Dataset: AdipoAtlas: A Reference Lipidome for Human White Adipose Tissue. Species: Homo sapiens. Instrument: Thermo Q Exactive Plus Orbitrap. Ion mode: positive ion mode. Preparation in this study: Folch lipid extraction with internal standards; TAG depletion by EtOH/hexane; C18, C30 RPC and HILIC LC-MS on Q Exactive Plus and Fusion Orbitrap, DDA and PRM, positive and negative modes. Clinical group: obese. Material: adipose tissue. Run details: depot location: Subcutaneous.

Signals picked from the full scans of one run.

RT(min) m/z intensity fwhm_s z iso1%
0.04 165.077 8.3e5 5 - -
0.04 153.077 8.1e5 3 - -
0.05 163.098 2.2e6 5 - -
0.05 165.114 2.1e6 5 - -
0.05 202.109 9.5e5 6 - -
0.05 179.093 9.0e5 5 - -
0.05 176.093 6.9e5 9 - -
0.05 164.118 6.8e5 4 - -
0.05 205.120 6.5e5 5 - -
0.05 150.103 6.4e5 4 - -
0.05 203.104 5.2e5 4 - -
0.05 187.098 4.8e5 5 - -
0.05 156.077 4.5e5 5 - -
0.06 157.170 6.8e5 3 - -
0.06 203.032 5.7e5 3 - -
0.06 184.181 8.6e5 2 - -
0.06 155.118 6.5e5 3 - -
0.06 183.149 5.5e5 3 - -
0.07 151.098 1.8e6 7 - -
0.07 152.948 5.9e5 4 - -
0.17 176.983 1.8e6 27 - -
0.17 201.072 1.2e6 25 - -
0.18 162.969 1.7e6 13 - -
0.22 199.039 2.9e6 19 - -
0.22 165.051 1.7e6 22 - -
0.22 210.058 8.1e5 19 - -
0.22 201.997 6.9e5 25 1 17
0.23 158.972 2.9e6 29 1 5
0.24 176.023 1.0e6 25 - -
0.25 162.969 1.7e6 4 1 6
0.28 165.113 1.1e6 4 - -
0.29 202.994 2.3e6 32 - -
0.31 158.978 9.3e5 33 - -
0.37 211.012 2.8e6 26 - -
0.37 223.096 4.5e5 20 - -
0.38 183.061 1.7e6 24 1 14
0.38 203.995 1.4e6 24 1 9
0.38 204.994 5.2e5 30 - -
0.38 320.958 4.6e5 24 - -
0.41 193.986 7.7e5 26 - -
0.42 161.968 1.2e6 30 - -
0.42 177.055 7.9e5 30 - -
0.44 162.969 1.3e6 4 - -
0.44 199.039 2.8e6 3 - -
0.44 205.994 6.8e5 23 - -
0.44 235.012 4.5e5 19 - -
0.47 199.189 6.3e5 34 - -
0.48 184.003 5.3e5 7 - -
0.48 165.048 4.5e5 6 - -
0.48 529.230 4.5e5 5 1 32
0.49 165.113 6.2e5 2 - -
0.49 445.223 5.5e5 6 - -
0.50 215.978 7.1e5 6 - -
0.50 292.285 6.7e5 6 - -
0.51 440.268 3.3e6 6 1 22
0.51 201.976 1.3e6 6 1 6
0.51 372.241 4.8e5 5 1 20
0.51 275.258 4.8e5 6 1 18
0.52 213.033 2.8e6 5 1 9
0.52 416.268 2.0e6 5 1 16
0.52 460.294 1.7e6 5 1 21
0.52 336.311 1.5e6 5 1 19
0.52 380.337 8.2e5 5 1 21
0.52 488.325 6.8e5 5 1 25
0.52 444.299 6.7e5 5 1 24
0.52 319.284 6.5e5 5 1 18
0.52 364.342 5.9e5 5 1 25
0.52 475.297 5.9e5 4 - -
0.53 492.324 8.3e5 4 1 30
0.53 504.320 7.8e5 6 1 29
0.53 169.086 5.1e5 4 - -
0.57 860.770 5.0e5 3 - -
0.58 898.786 3.3e6 6 1 65
0.58 870.755 1.8e6 6 1 82
0.58 896.771 1.4e6 6 - -
0.58 890.781 9.8e5 6 1 77
0.58 551.504 5.5e5 4 - -
0.58 863.789 5.1e5 3 - -
0.58 888.766 4.9e5 3 - -
0.59 818.723 2.4e6 5 1 67
0.59 934.640 2.2e6 4 1 57
0.59 708.512 1.8e6 5 1 62
0.59 1108.847 1.4e6 5 1 84
0.59 632.635 1.3e6 4 1 60
0.59 660.557 1.3e6 5 - -
0.59 391.746 1.2e6 2 - -
0.59 427.265 1.1e6 2 3 79
0.59 521.657 1.1e6 2 - -
0.59 391.495 1.0e6 2 - -
0.59 766.692 9.9e5 5 - -
0.59 864.765 9.4e5 5 - -
0.59 764.677 6.6e5 5 - -
0.60 403.233 3.3e6 3 1 21
0.60 423.326 2.4e6 4 1 35
0.60 516.442 2.0e6 5 1 46
0.60 371.316 1.8e6 3 - -
0.60 556.494 1.4e6 4 - -
0.60 425.288 1.4e6 4 - -
0.60 409.310 1.1e6 3 - -
0.60 601.519 1.1e6 5 - -
0.60 536.166 9.8e5 4 - -
0.60 516.259 9.3e5 3 - -
0.60 324.217 8.0e5 2 - -
0.60 403.306 7.8e5 3 - -
0.60 443.352 7.1e5 5 - -
0.60 586.542 6.8e5 5 - -
0.60 417.337 6.5e5 3 - -
0.61 165.091 3.4e6 4 - -
0.61 575.504 3.3e6 4 1 36
0.61 608.525 3.2e6 4 1 44
0.61 401.342 3.0e6 3 1 31
0.61 219.174 2.9e6 6 - -
0.61 648.629 2.9e6 3 1 42
0.61 674.463 2.7e6 3 1 37
0.61 536.504 2.7e6 3 - -
0.61 518.457 2.6e6 5 1 36
0.61 289.274 2.6e6 3 - -
0.61 247.227 2.5e6 10 - -
0.61 163.075 2.5e6 5 - -
0.61 646.614 2.5e6 3 1 55
0.61 549.488 2.4e6 4 1 32
0.61 582.510 2.4e6 4 1 44
0.61 250.119 2.4e6 3 - -
0.61 221.117 2.4e6 6 - -
0.61 565.404 2.3e6 3 - -
0.61 463.378 2.3e6 3 1 41
0.61 339.290 2.3e6 3 - -
0.61 634.541 2.2e6 4 1 49
0.61 350.290 2.2e6 4 - -
0.61 323.222 2.2e6 3 - -
0.61 155.047 2.2e6 3 - -
0.61 313.274 2.1e6 4 - -
0.61 792.708 2.1e6 5 1 50
0.61 150.027 2.1e6 4 - -
0.61 329.005 2.1e6 3 - -
0.61 419.315 2.1e6 4 - -
0.61 306.300 2.1e6 3 - -
0.61 327.008 1.9e6 5 - -
0.61 844.739 1.9e6 5 1 58
0.61 603.535 1.9e6 5 - -
0.61 310.311 1.8e6 3 - -
0.61 275.258 1.8e6 3 - -
0.61 399.251 1.8e6 2 - -
0.61 433.331 1.8e6 3 - -
0.61 174.957 1.8e6 2 - -
0.61 583.377 1.8e6 3 2 59
0.61 284.295 1.7e6 4 - -
0.61 620.598 1.7e6 4 - -
0.61 245.111 1.6e6 2 - -
0.61 305.248 1.6e6 3 - -
0.61 336.326 1.6e6 4 - -
0.61 404.350 1.6e6 3 - -
0.61 606.545 1.6e6 5 - -
0.61 606.619 1.5e6 3 - -
0.61 372.275 1.5e6 4 - -
0.61 441.788 1.5e6 2 - -
0.61 423.246 1.5e6 3 - -
0.61 578.587 1.4e6 4 - -
0.61 892.797 1.4e6 4 - -
0.61 172.116 1.3e6 3 - -
0.61 452.322 1.3e6 3 - -
0.61 626.499 1.3e6 2 - -
0.61 662.572 1.2e6 5 - -
0.61 289.154 1.2e6 3 - -
0.61 343.154 1.2e6 5 - -
0.61 658.541 1.2e6 4 - -
0.61 287.237 1.2e6 3 - -
0.61 364.357 1.2e6 3 - -
0.61 716.473 1.1e6 4 - -
0.61 354.300 1.1e6 2 - -
0.61 312.326 1.1e6 2 - -
0.61 423.347 1.1e6 4 - -
0.61 292.285 1.1e6 3 - -
0.61 303.232 1.1e6 3 - -
0.61 425.305 1.1e6 3 - -
0.61 922.787 1.0e6 6 1 61
0.61 269.248 1.0e6 3 - -
0.61 416.366 1.0e6 3 - -
0.61 897.774 9.5e5 6 - -
0.61 289.216 9.5e5 9 - -
0.61 277.180 9.4e5 9 - -
0.61 378.322 9.4e5 2 - -
0.61 361.222 9.3e5 3 - -
0.61 466.338 9.2e5 3 - -
0.61 358.201 9.2e5 4 - -
0.61 370.295 9.1e5 2 - -
0.61 307.263 9.0e5 4 - -
0.61 311.258 9.0e5 5 - -
0.61 349.237 8.8e5 3 - -
0.61 383.331 8.7e5 4 - -
0.61 273.185 8.3e5 6 - -
0.61 341.269 8.3e5 2 - -
0.61 400.306 8.2e5 3 - -
0.61 523.472 8.2e5 5 - -
0.61 503.421 8.2e5 3 - -
0.61 283.149 8.1e5 3 - -
0.61 364.342 8.1e5 4 - -
0.61 261.243 7.9e5 4 - -
0.61 547.472 7.9e5 4 - -
0.61 337.274 7.8e5 4 - -
